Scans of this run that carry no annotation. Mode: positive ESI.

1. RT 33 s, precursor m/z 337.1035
177.008 48
193.034 149
290.898 48
294.916 43
318.877 63
318.928 51
325.804 45
330.915 53
331.223 53
337.104 1000

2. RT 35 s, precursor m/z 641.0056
207.874 107
208.963 96
245.936 125
269.936 114
287.945 96
311.274 129
311.928 96
414.910 129
492.914 96
517.991 217
528.406 114
582.013 132
602.026 463
641.000 1000

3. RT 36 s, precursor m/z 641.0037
79.919 213
83.022 376
196.939 227
290.935 326
309.947 284
314.947 227
328.656 305
392.932 220
518.005 354
540.003 234
540.985 298
582.021 326
602.015 688
640.997 1000

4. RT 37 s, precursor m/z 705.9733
266.833 67
329.957 60
346.910 110
353.887 60
361.052 74
393.963 78
396.867 64
491.798 64
518.002 92
524.796 76
602.032 138
622.033 108
641.003 170
644.011 1000

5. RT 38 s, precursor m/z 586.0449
183.955 81
243.915 87
246.916 106
284.992 130
304.858 81
330.945 93
341.022 99
394.949 87
460.925 87
492.010 81
505.069 90
558.017 217
559.026 99
586.047 1000

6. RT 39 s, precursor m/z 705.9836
201.007 55
255.073 46
287.946 45
415.967 45
582.015 58
594.435 45
600.973 56
602.021 188
620.890 43
641.003 68
644.011 1000
645.015 214
685.972 54
705.981 370

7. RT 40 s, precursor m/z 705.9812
152.936 32
178.044 40
224.969 31
331.957 41
468.744 36
600.634 33
602.023 57
622.024 32
640.997 47
643.931 41
644.010 1000
645.010 173
666.035 31
705.984 174

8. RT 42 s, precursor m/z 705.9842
82.947 29
86.095 32
391.965 33
518.000 45
582.016 33
602.018 85
603.036 28
622.019 29
641.009 36
641.806 28
644.011 1000
644.969 33
645.012 206
705.979 270

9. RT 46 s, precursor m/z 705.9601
225.992 72
296.940 72
335.372 102
414.899 72
541.996 69
558.925 79
566.024 111
602.017 152
603.028 146
622.025 192
644.010 1000
645.004 166
645.043 169
685.974 99

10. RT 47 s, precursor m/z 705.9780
232.974 55
310.986 58
455.984 60
485.824 62
527.419 74
582.019 72
602.026 134
622.034 94
640.999 110
643.959 170
644.010 1000
645.016 238
685.964 60
705.984 396

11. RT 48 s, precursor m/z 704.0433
80.947 104
84.912 176
348.001 91
352.925 97
364.922 94
397.953 104
402.939 107
518.010 104
602.027 135
621.745 101
644.012 1000
645.023 141
650.539 126
685.931 110

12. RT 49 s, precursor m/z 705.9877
192.977 41
352.967 41
422.963 45
490.023 44
493.019 39
506.814 45
602.017 173
622.029 61
622.063 38
640.997 62
644.013 1000
645.010 103
650.011 41
705.981 282

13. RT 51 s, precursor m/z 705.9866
288.929 38
360.931 44
397.989 53
444.910 35
530.875 58
540.034 41
602.025 79
622.039 80
641.019 36
643.928 46
644.012 1000
645.021 122
646.022 49
679.463 40

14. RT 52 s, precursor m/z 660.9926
212.911 546
230.057 436
338.109 455
392.834 418
421.214 436
441.290 473
461.041 418
479.892 436
612.161 473
621.435 473
622.029 564
641.509 436
651.538 600
660.999 1000

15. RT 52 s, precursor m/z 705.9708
117.054 46
159.037 42
251.034 43
268.983 46
417.408 66
602.030 133
603.023 51
611.270 52
639.004 46
643.809 46
644.010 1000
645.021 162
646.013 46
705.980 347

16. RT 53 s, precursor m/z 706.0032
86.099 78
354.901 73
368.452 76
390.894 73
455.982 138
518.011 76
582.011 112
602.018 185
622.024 107
631.801 68
641.510 70
644.015 1000
645.010 358
685.974 73

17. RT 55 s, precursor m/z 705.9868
83.056 29
112.989 36
392.962 31
455.291 43
522.500 29
601.985 29
602.026 130
622.029 89
623.036 29
641.002 33
644.007 1000
644.106 36
645.012 176
705.983 489

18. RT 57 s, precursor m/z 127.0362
82.055 71
84.960 282
86.965 48
97.991 62
102.971 121
103.972 71
104.966 62
108.045 62
109.030 79
113.022 59
115.986 51
127.038 1000

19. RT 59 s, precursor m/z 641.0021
183.982 139
194.977 112
245.936 112
290.925 135
332.933 148
350.954 148
518.009 144
561.026 130
582.004 157
601.994 229
602.007 251
619.943 139
619.999 121
641.005 1000

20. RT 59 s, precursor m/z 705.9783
98.975 36
228.928 42
289.953 41
343.901 38
411.086 41
445.384 38
454.817 42
557.349 39
602.016 139
622.006 49
644.013 1000
645.016 172
646.024 42
705.974 271

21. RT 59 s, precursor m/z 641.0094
186.986 82
204.973 85
245.905 77
332.939 74
393.987 77
404.802 77
497.985 148
507.565 102
582.026 148
602.020 420
603.023 131
632.394 111
637.995 111
641.005 1000

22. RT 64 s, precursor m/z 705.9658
88.111 88
413.908 88
433.739 108
447.761 88
505.808 91
536.513 101
582.022 121
595.262 95
602.024 160
622.016 114
633.977 105
643.010 108
644.012 1000
645.020 144

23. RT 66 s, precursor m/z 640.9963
191.959 110
261.948 93
275.966 79
295.204 87
329.105 90
360.926 70
435.990 124
457.886 73
518.008 161
551.157 73
602.024 313
611.726 121
623.028 132
641.002 1000

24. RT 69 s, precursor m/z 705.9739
222.940 53
227.935 51
304.236 60
408.938 56
435.976 56
508.761 56
518.821 48
602.003 60
644.012 1000
645.006 70
649.991 53
657.961 53
661.857 51
705.983 613

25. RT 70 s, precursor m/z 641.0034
212.914 74
247.930 81
265.945 77
349.008 66
393.969 68
490.842 96
518.001 77
528.855 77
545.993 64
550.851 60
561.992 64
591.585 64
602.026 236
641.001 1000

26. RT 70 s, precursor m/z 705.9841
84.957 61
102.971 63
457.961 51
513.003 53
540.941 53
546.010 65
602.023 182
622.014 61
622.047 67
623.049 61
644.010 1000
645.014 152
685.969 93
705.975 572

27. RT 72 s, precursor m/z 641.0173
149.135 48
219.887 72
313.951 69
340.860 62
413.216 60
415.954 55
430.392 53
460.999 62
467.359 60
496.920 69
530.885 79
602.015 519
622.006 93
641.008 1000

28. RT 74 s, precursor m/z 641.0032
186.902 133
231.044 124
271.001 112
299.978 103
320.915 159
331.968 129
336.972 137
393.976 155
396.102 99
518.021 120
540.000 129
581.996 167
602.025 309
641.007 1000

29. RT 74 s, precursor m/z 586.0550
127.983 116
196.957 119
225.937 102
227.953 88
304.980 133
393.987 92
404.913 88
439.917 88
475.996 92
523.184 78
544.423 102
554.484 116
558.014 626
586.048 1000

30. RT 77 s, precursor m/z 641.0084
161.983 111
212.924 158
231.916 119
249.932 103
288.926 103
328.775 146
346.998 138
434.887 107
582.034 134
590.976 142
597.916 111
602.040 229
602.804 111
641.005 1000

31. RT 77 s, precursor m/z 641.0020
168.003 103
226.973 141
228.974 114
246.913 106
262.972 114
332.946 99
343.075 99
391.979 106
521.993 145
602.015 452
603.028 270
622.295 118
631.592 122
641.000 1000

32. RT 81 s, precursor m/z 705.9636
356.990 82
376.838 69
404.206 77
447.062 95
477.995 82
501.858 69
534.894 98
582.045 82
602.015 314
622.044 113
637.979 100
644.012 1000
645.015 180
645.997 69

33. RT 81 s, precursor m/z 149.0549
90.899 254
99.001 318
102.969 397
105.032 698
107.050 286
112.954 333
120.983 381
122.022 397
130.086 413
132.006 1000
142.964 397

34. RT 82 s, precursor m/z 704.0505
84.082 52
246.921 81
354.950 50
539.998 55
542.009 120
562.077 54
602.020 207
622.062 65
641.007 109
643.916 59
644.014 1000
645.015 203
646.015 70
685.981 52

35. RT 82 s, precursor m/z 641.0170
168.968 365
289.939 351
318.995 554
331.007 405
363.119 378
388.924 405
455.989 392
456.894 405
499.310 351
518.009 378
582.009 716
602.019 1000
603.021 703
637.986 392

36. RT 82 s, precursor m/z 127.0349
84.960 500
91.053 22
98.059 28
102.969 124
103.006 33
108.043 41
109.026 20
112.952 29
117.003 28
120.981 27
127.037 1000

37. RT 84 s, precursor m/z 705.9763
249.016 76
258.873 59
365.940 59
373.975 71
404.846 55
511.976 86
519.430 59
550.929 67
602.018 102
622.028 143
623.061 67
644.015 1000
645.011 159
685.989 74

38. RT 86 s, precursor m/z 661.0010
162.959 415
273.860 615
339.087 446
351.125 477
351.944 462
369.236 431
421.026 492
577.783 400
602.015 647
622.039 1000
640.989 1000
642.000 446
650.000 677
661.010 600

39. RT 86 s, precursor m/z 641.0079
164.958 193
250.975 126
352.956 122
358.009 130
455.992 235
478.994 168
486.859 122
518.014 177
542.020 122
562.026 122
601.741 126
602.027 790
615.825 122
641.004 1000

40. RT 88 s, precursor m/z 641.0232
270.990 300
274.932 338
313.011 300
331.946 325
395.964 363
518.000 1000
538.007 463
562.036 300
572.805 338
582.016 613
601.955 900
602.027 975
603.819 438
637.975 425

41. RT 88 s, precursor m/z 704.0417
228.994 74
287.953 83
316.010 109
353.964 130
355.048 74
391.849 77
403.748 74
435.973 71
572.396 83
602.023 266
622.035 89
644.016 1000
645.007 243
697.951 121

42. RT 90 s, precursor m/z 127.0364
84.959 507
102.967 113
112.970 86
127.039 1000

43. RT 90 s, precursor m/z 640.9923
125.988 151
167.015 157
224.942 135
264.968 141
269.937 211
287.963 189
288.942 141
358.008 184
395.978 130
521.998 243
532.825 151
582.019 249
602.024 1000
640.995 924

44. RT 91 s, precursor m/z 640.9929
227.946 176
246.926 148
274.928 181
325.938 139
371.971 268
372.854 143
381.983 162
478.040 139
478.975 139
517.995 171
580.224 167
580.366 139
602.019 1000
622.032 185

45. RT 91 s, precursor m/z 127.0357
84.961 227
85.962 69
102.970 351
127.038 1000

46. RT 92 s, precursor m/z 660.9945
268.889 174
279.115 243
376.020 183
398.836 235
455.989 261
562.016 200
567.816 183
622.013 417
641.003 1000
641.522 469
642.521 183
645.031 287
650.030 226
661.001 478

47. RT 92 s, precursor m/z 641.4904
269.947 269
362.822 201
414.853 239
436.915 231
479.988 276
540.010 246
541.019 231
556.747 194
581.936 209
582.009 194
602.027 1000
603.036 231
624.178 201
637.967 418

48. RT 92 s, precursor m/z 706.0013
245.959 62
254.897 50
257.255 65
338.950 63
367.035 55
602.027 145
612.831 65
640.980 67
642.908 52
643.899 50
644.011 1000
645.019 206
646.028 57
686.978 63

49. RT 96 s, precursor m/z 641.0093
248.911 89
290.926 113
393.977 104
448.904 101
521.999 176
531.404 101
535.933 98
540.000 202
561.997 107
582.015 223
602.018 863
603.018 179
635.043 113
641.004 1000

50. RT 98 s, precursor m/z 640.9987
269.929 122
290.930 129
309.947 112
328.992 125
393.979 118
480.869 146
518.696 125
540.006 171
582.008 251
602.032 533
619.970 136
622.029 108
637.979 139
641.004 1000

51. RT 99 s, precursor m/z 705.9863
84.959 61
185.919 59
228.958 47
279.101 84
353.956 61
459.984 49
491.375 47
602.017 71
622.004 65
622.036 122
627.975 57
644.009 1000
645.000 153
703.988 65

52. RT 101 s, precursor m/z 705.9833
120.977 73
366.162 73
451.550 84
534.862 73
576.028 87
582.014 84
601.996 98
642.848 96
644.009 1000
645.023 191
651.083 76
666.904 98
685.971 112
705.987 520

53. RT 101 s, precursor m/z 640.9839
121.975 121
237.947 112
247.936 108
254.927 108
319.191 112
331.964 168
402.823 112
402.966 112
455.993 172
498.007 129
542.006 203
577.753 121
602.019 1000
603.016 181

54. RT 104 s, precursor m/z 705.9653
160.988 48
243.945 48
462.700 42
503.398 41
539.922 42
561.997 65
582.014 65
594.912 41
602.025 215
624.031 48
640.987 39
644.010 1000
645.010 116
646.018 119

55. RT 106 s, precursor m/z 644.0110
269.935 13
313.011 13
331.947 16
353.952 15
393.967 17
442.828 13
562.016 17
602.024 48
603.026 23
640.936 14
641.003 136
641.511 26
642.003 15
644.010 1000

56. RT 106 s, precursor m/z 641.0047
123.994 92
167.929 83
225.898 92
245.940 83
307.117 107
422.446 101
439.466 98
540.006 92
552.505 86
563.951 92
593.976 89
602.018 540
603.019 134
641.002 1000

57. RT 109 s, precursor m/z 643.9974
191.964 100
210.915 95
247.932 95
353.907 117
487.971 109
517.934 128
519.998 100
521.994 106
602.028 649
603.002 128
639.893 109
641.010 1000
641.507 415
641.810 103

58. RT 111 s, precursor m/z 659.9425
182.970 362
188.005 228
222.961 219
312.929 219
349.015 267
375.823 219
396.935 257
406.871 228
462.034 228
509.097 228
588.080 286
641.013 1000
650.009 343
656.987 219

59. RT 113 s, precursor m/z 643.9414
229.080 73
332.976 88
360.787 100
457.989 83
471.952 90
601.969 81
602.025 264
603.016 78
622.021 100
637.979 81
640.947 98
641.004 1000
641.510 198
641.999 139

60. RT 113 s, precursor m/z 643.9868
247.936 105
272.972 89
291.947 92
358.013 108
517.998 181
520.029 92
540.049 105
562.010 108
582.002 111
602.015 594
603.020 124
641.005 1000
641.136 95
641.496 260

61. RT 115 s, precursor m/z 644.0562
203.968 113
267.944 86
338.202 89
499.035 86
518.010 159
539.014 99
542.010 179
562.005 139
582.014 126
602.026 629
603.009 122
639.967 146
641.005 1000
641.511 285

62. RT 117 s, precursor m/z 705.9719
114.117 115
248.986 83
377.932 115
405.900 83
515.167 76
582.008 80
602.020 217
602.577 83
622.028 80
644.014 1000
645.005 369
645.062 140
646.018 162
705.981 519

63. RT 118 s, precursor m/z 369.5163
139.073 702
229.923 872
247.936 681
251.958 638
266.895 638
272.942 808
328.974 745
329.009 978
330.108 787
338.003 1000
341.195 915
348.727 659
349.003 830
350.004 915

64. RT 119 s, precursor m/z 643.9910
270.925 87
287.969 92
311.949 145
450.176 84
532.489 95
538.022 82
592.410 87
594.517 84
602.023 508
603.033 97
622.042 103
641.005 1000
641.505 324
642.003 116

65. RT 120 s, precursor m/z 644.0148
181.958 17
245.938 12
266.029 12
411.448 14
522.005 12
582.013 12
602.018 80
603.032 13
640.934 16
641.005 141
641.087 29
641.508 40
642.010 13
644.011 1000

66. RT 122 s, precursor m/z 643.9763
102.976 83
296.948 79
373.972 79
375.972 107
428.823 76
517.999 145
540.008 119
582.021 83
602.022 564
603.014 93
604.029 90
622.016 131
640.998 1000
641.506 152

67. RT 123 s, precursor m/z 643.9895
189.039 158
259.040 142
331.070 142
407.913 117
479.990 138
538.016 229
577.961 138
601.973 150
602.020 592
603.038 154
606.414 133
616.510 163
641.005 1000
641.494 154

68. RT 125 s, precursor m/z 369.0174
109.100 269
195.125 296
208.790 278
247.934 435
259.243 315
329.662 306
339.002 602
339.225 380
340.930 315
348.733 389
351.249 306
356.904 287
358.016 1000
367.138 519

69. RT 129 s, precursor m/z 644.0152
168.001 13
182.980 11
374.967 13
518.002 12
542.007 11
543.323 13
602.021 86
603.024 25
637.977 17
640.922 15
641.006 168
641.498 56
642.014 28
644.009 1000

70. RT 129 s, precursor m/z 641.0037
105.031 110
119.001 82
204.974 129
214.993 82
284.939 88
374.223 88
469.992 107
483.065 97
518.004 120
581.973 85
582.014 170
602.024 494
622.033 164
641.003 1000

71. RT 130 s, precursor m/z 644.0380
229.926 90
246.898 102
254.922 119
540.018 90
542.073 93
543.967 84
579.882 93
602.012 394
639.990 93
640.911 110
641.005 1000
641.515 280
641.695 143
642.010 194

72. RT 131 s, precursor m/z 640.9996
197.054 186
205.971 224
231.039 199
287.946 231
415.982 192
478.817 237
482.036 205
518.004 333
557.955 212
601.200 205
601.971 192
602.020 1000
622.034 256
640.999 891

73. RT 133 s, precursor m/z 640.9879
244.930 293
331.959 151
449.267 129
450.973 129
456.006 147
503.000 207
518.776 138
540.001 138
571.495 129
582.009 134
584.908 142
602.026 715
637.972 203
640.995 1000

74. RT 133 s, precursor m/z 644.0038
177.016 13
247.933 15
287.947 15
317.005 13
326.903 14
582.049 14
602.021 77
603.013 13
620.234 13
622.037 17
641.005 173
641.504 40
642.385 15
644.012 1000

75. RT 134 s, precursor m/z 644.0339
313.944 78
332.905 75
337.117 75
338.050 94
354.961 86
479.955 78
541.012 81
584.952 81
602.016 482
603.032 138
604.021 78
641.002 1000
641.507 482
641.996 156

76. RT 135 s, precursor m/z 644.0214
219.000 17
229.924 20
412.001 17
415.979 22
542.022 18
568.867 16
582.017 21
602.027 114
622.035 18
639.484 19
641.005 256
641.205 19
641.502 79
644.013 1000

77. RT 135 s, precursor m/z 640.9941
182.966 115
189.942 104
435.994 167
439.494 118
462.915 111
476.860 118
477.992 101
481.971 104
541.999 108
550.796 118
560.809 101
582.024 111
602.021 1000
604.031 104

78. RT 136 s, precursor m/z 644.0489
269.978 122
295.816 138
323.051 150
331.951 142
353.250 126
359.764 138
516.434 146
581.631 146
582.014 307
602.020 626
603.040 146
641.008 1000
641.524 228
642.004 252

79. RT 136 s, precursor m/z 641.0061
243.936 116
246.928 127
268.922 116
274.926 123
289.945 112
309.955 131
342.913 108
455.983 183
473.794 108
582.008 295
588.624 108
602.021 1000
637.980 153
641.004 832

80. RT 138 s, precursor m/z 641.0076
120.995 58
160.931 58
247.931 73
290.932 56
318.966 62
331.960 56
379.027 55
393.969 86
455.982 66
582.019 88
602.024 558
603.023 71
637.960 94
641.001 1000

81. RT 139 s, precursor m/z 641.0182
158.934 167
227.012 156
243.936 156
356.922 189
370.409 156
486.139 239
496.952 167
508.223 183
510.897 172
518.000 167
562.017 183
602.018 1000
619.951 211
622.309 178

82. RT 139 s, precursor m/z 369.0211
100.974 571
111.998 447
123.019 768
170.939 554
194.970 518
229.911 536
232.924 643
247.935 1000
295.999 411
297.984 518
311.945 714
349.011 464
353.975 643
358.023 571

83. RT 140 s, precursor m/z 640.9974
205.061 143
228.912 103
243.933 179
249.994 135
335.931 103
340.078 126
389.009 135
400.824 117
417.977 108
582.003 112
583.104 143
602.020 1000
617.962 108
637.974 152

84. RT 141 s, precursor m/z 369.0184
180.018 508
202.177 475
247.930 661
296.924 525
307.369 525
307.992 695
317.994 576
318.724 864
319.016 881
323.014 559
327.998 508
328.336 796
348.996 1000
353.958 695

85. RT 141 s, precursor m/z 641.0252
215.912 99
228.909 150
254.928 141
290.021 126
290.995 93
432.967 96
518.024 99
530.315 111
530.811 93
540.003 240
582.037 120
602.021 1000
603.011 156
622.042 189

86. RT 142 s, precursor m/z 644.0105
370.794 10
414.393 11
461.025 10
582.018 17
602.025 148
603.017 12
635.934 15
641.002 141
641.443 11
641.507 63
642.004 36
642.349 10
642.505 13
644.011 1000

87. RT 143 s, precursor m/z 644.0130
254.925 13
356.956 18
479.999 12
562.006 15
582.014 16
602.022 62
603.023 16
623.030 12
640.480 12
640.954 14
641.009 112
641.493 31
641.996 16
644.011 1000

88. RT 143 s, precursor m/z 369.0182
147.002 493
159.960 449
246.063 478
247.932 898
260.962 493
280.030 536
297.981 696
307.991 420
327.921 420
328.997 493
338.940 435
348.673 420
349.004 1000
352.948 478

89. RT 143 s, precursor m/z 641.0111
212.906 125
269.972 125
274.930 125
311.955 161
314.987 200
316.942 133
359.880 141
364.055 125
371.966 137
398.430 145
498.296 129
582.020 208
602.018 698
641.003 1000

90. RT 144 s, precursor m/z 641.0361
234.947 120
322.698 136
327.808 133
333.030 117
333.131 110
351.952 114
356.914 110
393.973 127
415.973 117
540.006 130
562.007 295
582.021 286
602.027 1000
622.023 152

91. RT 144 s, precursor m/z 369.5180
129.103 305
138.996 537
147.118 389
203.191 316
243.939 400
245.935 368
249.282 347
296.922 295
308.672 337
316.998 295
329.961 463
341.759 411
349.012 937
360.010 1000

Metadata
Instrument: impact
Study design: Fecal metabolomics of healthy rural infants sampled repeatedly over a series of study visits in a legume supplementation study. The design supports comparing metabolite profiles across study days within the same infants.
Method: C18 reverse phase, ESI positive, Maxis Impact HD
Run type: blank
Title: Malawi Legume Study
MassIVE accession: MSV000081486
